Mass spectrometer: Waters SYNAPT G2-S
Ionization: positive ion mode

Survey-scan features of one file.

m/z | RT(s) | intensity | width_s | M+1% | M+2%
523.312 | 756 | 3.6e2 | 5 | - | -
121.057 | 756 | 3.4e2 | 10 | - | -
490.221 | 756 | 2.5e2 | 7 | - | -
903.749 | 756 | 2.3e2 | 4 | - | -
479.283 | 757 | 6.1e2 | 6 | 44 | -
463.310 | 757 | 5.9e2 | 6 | 31 | -
419.281 | 757 | 5.9e2 | 6 | - | -
535.411 | 757 | 5.7e2 | 3 | - | -
271.150 | 757 | 5.6e2 | 7 | - | -
507.339 | 757 | 5.3e2 | 5 | - | -
265.250 | 757 | 4.1e2 | 4 | - | -
547.422 | 757 | 3.8e2 | 3 | - | -
432.345 | 757 | 3.3e2 | 4 | - | -
576.422 | 757 | 3.3e2 | 10 | - | -
413.268 | 757 | 3.3e2 | 8 | - | -
705.529 | 757 | 3.1e2 | 4 | - | -
677.494 | 757 | 3.0e2 | 7 | - | -
229.115 | 757 | 2.8e2 | 3 | - | -
295.199 | 757 | 2.4e2 | 4 | - | -
227.123 | 757 | 6.0e2 | 4 | - | -
551.856 | 757 | 4.3e2 | 4 | - | -
332.226 | 757 | 3.8e2 | 5 | - | -
435.204 | 757 | 3.0e2 | 7 | - | -
273.217 | 758 | 5.3e2 | 7 | - | -
391.228 | 758 | 4.8e2 | 7 | - | -
435.255 | 758 | 4.7e2 | 6 | - | -
702.522 | 758 | 4.7e2 | 5 | 72 | -
659.490 | 758 | 3.1e2 | 6 | - | -
663.477 | 758 | 3.0e2 | 6 | - | -
192.152 | 758 | 2.9e2 | 5 | - | -
132.049 | 758 | 2.5e2 | 4 | - | -
709.586 | 759 | 4.4e2 | 18 | - | -
166.091 | 759 | 2.8e2 | 6 | - | -
376.257 | 759 | 2.5e2 | 4 | - | -
291.228 | 759 | 5.3e2 | 11 | - | -
319.227 | 759 | 4.0e2 | 4 | - | -
293.208 | 759 | 3.8e2 | 5 | - | -
329.187 | 759 | 3.4e2 | 15 | - | -
614.469 | 759 | 3.3e2 | 4 | - | -
442.326 | 759 | 2.6e2 | 11 | - | -
